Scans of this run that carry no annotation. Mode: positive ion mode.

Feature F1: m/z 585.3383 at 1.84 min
(114.092, 356)
(123.093, 94)
(149.071, 106)
(158.117, 1000)
(159.121, 95)
(193.097, 200)
(219.076, 303)
(305.147, 417)
(341.160, 453)
(585.338, 309)

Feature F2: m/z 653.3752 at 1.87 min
(114.092, 391)
(155.070, 90)
(158.118, 1000)
(159.121, 79)
(173.081, 48)
(175.086, 296)
(176.090, 41)
(193.097, 71)
(409.196, 52)
(653.375, 354)

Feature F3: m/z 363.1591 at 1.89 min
(114.092, 141)
(155.072, 36)
(158.119, 14)
(173.082, 54)
(185.128, 89)
(215.091, 11)
(217.110, 31)
(261.137, 13)
(305.158, 120)
(363.160, 1000)

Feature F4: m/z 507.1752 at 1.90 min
(114.092, 36)
(163.028, 192)
(181.038, 67)
(273.064, 1000)
(274.071, 111)
(274.095, 42)
(291.075, 455)
(292.078, 52)

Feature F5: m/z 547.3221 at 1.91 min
(87.044, 113)
(114.092, 393)
(155.070, 324)
(158.117, 1000)
(159.121, 100)
(303.144, 173)
(547.322, 327)

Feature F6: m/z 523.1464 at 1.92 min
(179.000, 299)
(257.100, 48)
(271.026, 160)
(273.064, 130)
(288.028, 218)
(289.036, 1000)
(290.039, 168)
(291.042, 70)
(291.079, 57)
(306.040, 56)

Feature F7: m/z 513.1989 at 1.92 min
(151.034, 132)
(173.019, 61)
(173.081, 48)
(253.055, 43)
(257.049, 228)
(257.103, 105)
(259.075, 83)
(279.081, 1000)
(280.084, 129)
(385.096, 45)

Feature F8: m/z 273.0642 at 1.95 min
(87.045, 156)
(114.091, 435)
(119.002, 211)
(126.091, 107)
(158.117, 270)
(163.028, 1000)
(170.154, 162)
(181.038, 306)
(214.058, 124)
(273.064, 896)

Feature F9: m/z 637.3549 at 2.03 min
(114.092, 408)
(158.117, 1000)
(159.121, 86)
(637.354, 230)

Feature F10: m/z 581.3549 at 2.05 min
(114.092, 374)
(158.117, 1000)
(159.121, 71)
(193.060, 78)
(219.076, 68)
(237.087, 659)
(238.090, 93)
(245.186, 112)
(319.165, 75)
(581.354, 474)

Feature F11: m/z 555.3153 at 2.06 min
(145.074, 151)
(189.066, 66)
(289.107, 35)
(289.122, 51)
(289.152, 1000)
(290.155, 184)

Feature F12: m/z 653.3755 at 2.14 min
(114.092, 428)
(155.070, 73)
(158.117, 1000)
(159.121, 90)
(173.081, 46)
(175.086, 288)
(193.097, 65)
(303.133, 32)
(409.196, 57)
(653.375, 270)

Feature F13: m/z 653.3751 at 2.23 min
(114.092, 412)
(155.070, 68)
(158.118, 1000)
(159.121, 85)
(173.081, 40)
(175.086, 301)
(193.097, 61)
(219.113, 32)
(409.196, 62)
(653.375, 344)

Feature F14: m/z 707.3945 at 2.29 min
(111.044, 63)
(114.092, 383)
(129.055, 40)
(155.070, 182)
(158.117, 1000)
(159.121, 89)
(173.081, 115)
(217.107, 33)
(229.106, 55)
(707.395, 293)

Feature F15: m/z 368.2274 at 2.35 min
(111.044, 124)
(114.092, 188)
(123.093, 95)
(151.086, 231)
(155.070, 176)
(158.117, 152)
(173.081, 254)
(217.107, 1000)
(218.110, 115)
(239.089, 412)

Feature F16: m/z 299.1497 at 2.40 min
(106.065, 64)
(108.068, 58)
(123.092, 1000)
(124.095, 80)
(149.071, 40)
(151.086, 292)
(163.028, 38)
(203.022, 41)
(229.038, 39)
(273.064, 40)

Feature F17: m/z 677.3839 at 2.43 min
(111.044, 44)
(114.092, 395)
(155.070, 321)
(158.117, 1000)
(159.121, 85)
(173.081, 71)
(217.107, 49)
(433.207, 89)
(677.384, 312)

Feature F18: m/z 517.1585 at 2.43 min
(273.064, 37)
(301.059, 1000)
(302.062, 143)
(319.070, 356)
(320.073, 55)

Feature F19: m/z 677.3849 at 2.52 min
(111.044, 36)
(114.091, 394)
(155.070, 244)
(158.117, 1000)
(159.121, 81)
(173.081, 115)
(217.107, 33)
(433.206, 66)
(677.385, 338)

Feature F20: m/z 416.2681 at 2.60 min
(89.060, 131)
(101.061, 112)
(103.076, 1000)
(114.092, 179)
(123.092, 140)
(135.047, 269)
(147.049, 155)
(147.101, 582)
(149.071, 126)
(353.199, 114)

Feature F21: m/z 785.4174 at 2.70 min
(114.092, 376)
(155.070, 146)
(158.117, 1000)
(159.121, 78)
(173.081, 61)
(217.107, 50)
(219.076, 152)
(261.133, 47)
(785.417, 262)

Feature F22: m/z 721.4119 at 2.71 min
(111.044, 32)
(114.092, 400)
(155.070, 266)
(158.117, 1000)
(159.121, 83)
(173.081, 79)
(217.107, 49)
(477.232, 40)
(721.411, 371)

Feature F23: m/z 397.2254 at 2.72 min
(95.016, 166)
(103.076, 1000)
(109.032, 72)
(114.092, 178)
(123.092, 102)
(135.047, 52)
(147.047, 156)
(147.101, 133)
(149.071, 111)
(158.118, 99)

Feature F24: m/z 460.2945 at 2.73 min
(89.060, 117)
(101.060, 138)
(103.076, 847)
(114.092, 1000)
(123.092, 999)
(147.049, 95)
(147.101, 308)
(149.071, 301)
(158.118, 144)
(271.155, 152)

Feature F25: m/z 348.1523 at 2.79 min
(114.091, 40)
(155.070, 38)
(173.081, 43)
(175.045, 54)
(188.079, 211)
(217.107, 88)
(232.069, 423)
(233.072, 48)
(333.154, 41)
(348.153, 1000)

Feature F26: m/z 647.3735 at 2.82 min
(114.092, 409)
(155.070, 384)
(158.117, 1000)
(159.121, 98)
(163.027, 60)
(187.096, 88)
(191.022, 79)
(367.068, 59)
(403.195, 128)
(647.374, 280)

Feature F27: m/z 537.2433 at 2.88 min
(114.092, 314)
(115.096, 15)
(123.093, 12)
(149.073, 12)
(155.072, 16)
(158.117, 52)
(345.151, 28)
(537.241, 1000)

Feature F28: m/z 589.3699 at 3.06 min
(101.060, 149)
(103.076, 77)
(114.092, 400)
(115.094, 35)
(129.091, 135)
(155.070, 324)
(158.117, 1000)
(159.121, 95)
(345.191, 146)
(589.369, 343)

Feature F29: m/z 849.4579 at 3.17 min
(111.044, 51)
(114.092, 379)
(155.070, 284)
(158.117, 1000)
(159.121, 84)
(173.081, 133)
(217.107, 73)
(605.279, 34)
(849.458, 269)

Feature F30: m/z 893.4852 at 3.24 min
(111.044, 53)
(114.092, 384)
(155.070, 273)
(158.118, 1000)
(159.121, 89)
(173.081, 91)
(217.107, 66)
(893.484, 256)

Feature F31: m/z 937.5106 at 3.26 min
(111.044, 54)
(114.092, 407)
(155.070, 325)
(158.117, 1000)
(159.121, 83)
(173.081, 88)
(217.107, 51)
(937.510, 211)

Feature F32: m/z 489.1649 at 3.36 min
(114.091, 67)
(158.117, 82)
(163.028, 263)
(251.080, 1000)
(252.083, 106)
(255.053, 75)
(273.064, 388)
(291.074, 98)
(361.116, 345)
(489.164, 839)

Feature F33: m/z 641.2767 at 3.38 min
(293.143, 10)
(333.069, 9)
(337.126, 11)
(345.151, 35)
(493.214, 43)
(494.218, 13)
(519.124, 9)
(519.194, 186)
(520.196, 56)
(641.278, 1000)

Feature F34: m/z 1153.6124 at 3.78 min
(111.044, 54)
(114.092, 411)
(155.070, 346)
(158.117, 1000)
(159.121, 76)
(173.081, 78)
(217.107, 47)
(1153.609, 90)

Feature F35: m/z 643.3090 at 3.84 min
(111.044, 194)
(149.071, 208)
(155.070, 1000)
(173.081, 460)
(193.097, 428)
(217.107, 377)
(259.107, 213)
(261.133, 267)
(365.170, 159)
(389.180, 222)

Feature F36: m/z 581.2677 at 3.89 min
(111.044, 222)
(155.070, 1000)
(173.081, 231)
(193.097, 210)
(217.107, 148)
(231.112, 212)
(259.107, 668)
(260.111, 128)
(303.133, 138)
(581.266, 204)

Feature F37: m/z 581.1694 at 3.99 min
(155.070, 120)
(163.028, 203)
(251.080, 1000)
(252.083, 91)
(255.053, 65)
(259.107, 71)
(273.064, 230)
(361.116, 600)
(362.120, 120)
(581.167, 166)

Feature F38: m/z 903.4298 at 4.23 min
(111.044, 211)
(149.071, 187)
(155.070, 1000)
(156.074, 86)
(173.081, 263)
(193.097, 250)
(217.107, 288)
(259.107, 247)
(365.170, 222)
(433.206, 162)

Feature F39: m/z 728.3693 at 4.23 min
(111.044, 176)
(155.070, 1000)
(158.118, 125)
(173.081, 389)
(217.107, 423)
(251.080, 338)
(261.133, 200)
(361.116, 184)
(389.180, 151)
(433.206, 189)

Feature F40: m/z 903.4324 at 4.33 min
(111.044, 165)
(149.071, 210)
(155.070, 1000)
(173.081, 305)
(193.097, 244)
(213.102, 119)
(217.107, 397)
(259.107, 307)
(365.170, 177)
(433.206, 219)

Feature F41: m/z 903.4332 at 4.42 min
(111.046, 185)
(149.071, 198)
(155.070, 1000)
(173.081, 286)
(193.100, 231)
(213.102, 127)
(217.107, 374)
(259.107, 255)
(365.170, 176)
(433.206, 204)

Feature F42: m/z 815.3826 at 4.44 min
(111.044, 229)
(149.071, 205)
(155.070, 1000)
(173.081, 533)
(193.097, 288)
(217.107, 514)
(259.107, 401)
(365.170, 268)
(389.180, 112)
(433.206, 238)

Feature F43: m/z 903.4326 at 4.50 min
(111.044, 194)
(149.071, 164)
(155.070, 1000)
(173.081, 299)
(193.097, 233)
(217.107, 396)
(259.107, 369)
(365.170, 197)
(433.206, 224)
(649.306, 115)

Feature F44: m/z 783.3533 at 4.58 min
(111.044, 532)
(129.055, 225)
(149.071, 181)
(155.070, 1000)
(173.081, 593)
(217.107, 463)
(259.107, 191)
(273.097, 182)
(401.180, 303)
(617.279, 348)

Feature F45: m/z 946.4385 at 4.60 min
(111.046, 230)
(128.071, 237)
(149.071, 291)
(155.070, 1000)
(173.081, 299)
(192.076, 192)
(217.107, 418)
(219.076, 210)
(259.107, 196)
(408.176, 187)

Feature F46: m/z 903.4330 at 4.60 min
(111.044, 184)
(149.073, 173)
(155.070, 1000)
(173.081, 275)
(193.097, 200)
(217.107, 360)
(259.107, 319)
(261.133, 101)
(365.170, 191)
(433.207, 190)

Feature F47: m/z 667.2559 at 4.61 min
(103.076, 40)
(155.070, 126)
(173.081, 55)
(217.107, 68)
(219.076, 49)
(225.042, 36)
(433.206, 27)
(493.215, 24)
(519.194, 25)
(667.258, 1000)

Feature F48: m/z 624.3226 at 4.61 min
(103.076, 131)
(111.044, 107)
(113.060, 1000)
(155.070, 740)
(173.081, 204)
(217.107, 252)
(225.043, 151)
(261.133, 117)
(329.159, 121)
(433.206, 329)

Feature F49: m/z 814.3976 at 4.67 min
(111.044, 207)
(155.070, 1000)
(156.073, 115)
(173.081, 329)
(193.097, 137)
(217.107, 287)
(259.107, 368)
(433.206, 114)
(797.369, 287)
(798.372, 163)

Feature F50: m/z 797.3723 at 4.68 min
(111.044, 206)
(155.070, 1000)
(156.073, 136)
(173.081, 306)
(193.097, 146)
(217.107, 269)
(231.112, 104)
(259.107, 408)
(303.133, 100)
(797.369, 165)

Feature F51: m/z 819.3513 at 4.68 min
(111.046, 47)
(129.055, 24)
(155.070, 282)
(173.081, 116)
(217.107, 92)
(219.076, 32)
(389.181, 34)
(433.206, 30)
(703.315, 29)
(819.351, 1000)

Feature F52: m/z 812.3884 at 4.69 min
(111.044, 193)
(155.070, 1000)
(173.081, 632)
(217.107, 557)
(259.107, 133)
(389.180, 177)
(433.206, 322)
(434.209, 76)
(649.306, 92)
(797.370, 124)

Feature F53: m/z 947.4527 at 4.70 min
(103.076, 160)
(111.044, 197)
(155.070, 1000)
(173.081, 412)
(175.086, 405)
(193.097, 237)
(217.107, 471)
(219.076, 258)
(261.132, 120)
(433.206, 214)

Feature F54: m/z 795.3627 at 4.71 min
(111.044, 191)
(129.055, 66)
(155.070, 1000)
(156.074, 73)
(173.081, 560)
(217.107, 443)
(259.107, 108)
(389.180, 151)
(433.206, 215)
(434.209, 55)

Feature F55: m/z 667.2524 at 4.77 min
(103.076, 70)
(111.044, 72)
(155.070, 371)
(173.081, 180)
(217.107, 188)
(219.076, 84)
(261.133, 50)
(389.180, 60)
(433.206, 74)
(667.258, 1000)

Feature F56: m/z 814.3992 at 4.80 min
(87.044, 478)
(111.044, 173)
(155.070, 1000)
(156.074, 92)
(173.081, 281)
(217.107, 419)
(261.132, 87)
(303.143, 117)
(433.206, 304)
(649.305, 109)

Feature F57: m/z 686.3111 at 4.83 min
(111.044, 185)
(155.070, 1000)
(173.081, 403)
(217.107, 543)
(219.076, 694)
(261.133, 203)
(281.113, 130)
(389.180, 258)
(433.206, 186)
(669.285, 229)

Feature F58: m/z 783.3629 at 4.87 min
(111.044, 497)
(129.055, 211)
(149.071, 170)
(155.070, 1000)
(173.081, 609)
(185.081, 263)
(217.107, 497)
(259.107, 272)
(401.180, 266)
(617.278, 329)

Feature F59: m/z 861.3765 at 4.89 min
(111.044, 238)
(149.071, 379)
(155.070, 1000)
(173.081, 297)
(193.097, 296)
(217.107, 396)
(219.076, 457)
(259.107, 371)
(365.170, 263)
(433.206, 160)

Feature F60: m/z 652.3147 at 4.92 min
(111.044, 197)
(155.070, 1000)
(156.073, 475)
(157.075, 198)
(173.081, 231)
(174.084, 110)
(217.107, 253)
(218.110, 174)
(219.112, 106)
(652.314, 138)

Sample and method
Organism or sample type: Homo sapiens
MS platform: Q Exactive
Preparation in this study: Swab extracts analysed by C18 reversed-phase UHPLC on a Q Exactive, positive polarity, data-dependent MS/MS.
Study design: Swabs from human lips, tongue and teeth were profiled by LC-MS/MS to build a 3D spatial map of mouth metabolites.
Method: C18 RP-UHPLC, Q Exactive, positive mode
Material: mouth swab
Study: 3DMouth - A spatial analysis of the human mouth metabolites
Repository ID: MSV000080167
